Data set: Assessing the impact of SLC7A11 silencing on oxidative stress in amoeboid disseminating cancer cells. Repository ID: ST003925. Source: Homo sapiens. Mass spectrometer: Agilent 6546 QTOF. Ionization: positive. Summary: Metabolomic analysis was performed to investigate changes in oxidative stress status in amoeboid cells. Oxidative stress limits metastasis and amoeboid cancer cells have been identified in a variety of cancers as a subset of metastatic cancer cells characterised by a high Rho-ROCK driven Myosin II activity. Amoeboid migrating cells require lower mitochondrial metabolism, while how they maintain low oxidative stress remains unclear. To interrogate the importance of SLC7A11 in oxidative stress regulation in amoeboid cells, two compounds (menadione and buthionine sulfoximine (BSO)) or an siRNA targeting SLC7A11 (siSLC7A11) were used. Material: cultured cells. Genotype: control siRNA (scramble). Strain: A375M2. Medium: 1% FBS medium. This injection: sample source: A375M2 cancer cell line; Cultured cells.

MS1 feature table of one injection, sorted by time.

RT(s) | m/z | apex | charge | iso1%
528 | 594.838 | 5.2e3 | - | -
529 | 140.070 | 2.3e4 | - | -
529 | 152.055 | 1.9e4 | - | -
529 | 100.028 | 8.7e3 | - | -
529 | 310.019 | 8.6e3 | - | -
529 | 459.964 | 7.3e3 | - | -
529 | 409.943 | 7.2e3 | - | -
530 | 358.003 | 2.6e4 | - | -
530 | 569.934 | 2.2e4 | - | -
530 | 547.954 | 2.1e4 | - | -
530 | 196.036 | 2.1e4 | - | -
530 | 529.063 | 1.7e4 | 1 | 23
530 | 122.044 | 1.5e4 | 1 | 16
530 | 461.959 | 1.4e4 | - | -
530 | 591.916 | 1.4e4 | 1 | 19
530 | 337.136 | 1.2e4 | 1 | 26
530 | 338.002 | 1.2e4 | 1 | 27
530 | 150.039 | 1.1e4 | - | -
530 | 551.045 | 1.1e4 | - | -
530 | 613.016 | 1.0e4 | 1 | 56
530 | 258.005 | 1.0e4 | - | -
530 | 212.076 | 1.0e4 | - | -
530 | 198.060 | 9.2e3 | - | -
530 | 375.983 | 9.2e3 | - | -
530 | 122.027 | 7.3e3 | - | -
530 | 726.997 | 6.8e3 | 1 | 42
530 | 141.039 | 5.4e3 | - | -
530 | 1013.322 | 5.3e3 | - | -
530 | 761.862 | 5.3e3 | - | -
531 | 400.114 | 2.6e4 | 1 | 23
531 | 377.995 | 2.3e4 | 1 | 25
531 | 164.001 | 1.7e4 | - | -
531 | 166.017 | 1.5e4 | - | -
531 | 358.012 | 1.4e4 | - | -
531 | 383.128 | 1.4e4 | - | -
531 | 384.138 | 1.1e4 | - | -
531 | 515.075 | 1.1e4 | 1 | 24
531 | 120.012 | 1.0e4 | - | -
531 | 571.912 | 1.0e4 | - | -
531 | 124.060 | 8.9e3 | - | -
531 | 246.025 | 8.9e3 | - | -
531 | 562.091 | 8.8e3 | 1 | 35
531 | 169.065 | 8.7e3 | - | -
531 | 598.058 | 8.5e3 | 1 | 35
531 | 374.915 | 8.1e3 | - | -
531 | 597.038 | 7.9e3 | - | -
531 | 541.212 | 7.4e3 | 1 | 37
531 | 114.033 | 6.8e3 | - | -
531 | 387.962 | 6.7e3 | - | -
531 | 844.267 | 6.3e3 | 2 | 84
531 | 353.100 | 6.2e3 | - | -
531 | 110.975 | 6.1e3 | - | -
531 | 141.057 | 6.0e3 | - | -
531 | 557.189 | 5.8e3 | - | -
531 | 154.071 | 5.3e3 | - | -
531 | 425.988 | 5.3e3 | - | -
532 | 249.060 | 2.6e4 | 1 | 14
532 | 276.020 | 1.7e4 | 2 | 38
532 | 742.974 | 1.5e4 | - | -
532 | 164.089 | 1.4e4 | - | -
532 | 585.900 | 1.3e4 | - | -
532 | 127.065 | 1.1e4 | - | -
532 | 357.015 | 1.1e4 | - | -
532 | 152.038 | 1.1e4 | - | -
532 | 576.079 | 9.1e3 | - | -
532 | 399.989 | 7.7e3 | - | -
532 | 771.100 | 7.3e3 | 1 | 41
532 | 385.140 | 6.2e3 | - | -
532 | 456.952 | 6.0e3 | - | -
533 | 160.075 | 1.2e4 | - | -
533 | 116.049 | 8.8e3 | - | -
533 | 462.968 | 6.7e3 | - | -
533 | 138.022 | 6.6e3 | - | -
533 | 116.061 | 6.4e3 | - | -
533 | 227.078 | 6.2e3 | - | -
533 | 136.007 | 5.2e3 | - | -
534 | 117.069 | 1.4e4 | - | -
536 | 332.330 | 5.5e3 | - | -
537 | 414.839 | 9.7e3 | - | -
537 | 406.171 | 6.8e3 | - | -
538 | 357.071 | 1.1e4 | 1 | 22
538 | 319.135 | 8.3e3 | - | -
538 | 216.122 | 7.8e3 | - | -
538 | 136.061 | 6.1e3 | - | -
538 | 132.101 | 5.3e3 | - | -
539 | 118.947 | 7.0e3 | - | -
539 | 213.123 | 6.6e3 | - | -
539 | 261.143 | 6.5e3 | - | -
540 | 140.950 | 1.1e4 | - | -
540 | 610.806 | 7.7e3 | - | -
540 | 169.132 | 6.9e3 | - | -
541 | 198.141 | 1.2e4 | - | -
541 | 143.081 | 8.6e3 | - | -
541 | 457.043 | 7.6e3 | - | -
541 | 394.852 | 7.0e3 | - | -
541 | 215.138 | 6.4e3 | - | -
541 | 200.937 | 5.7e3 | - | -
542 | 239.966 | 1.2e4 | - | -
542 | 265.115 | 1.1e4 | - | -
542 | 287.097 | 1.1e4 | - | -
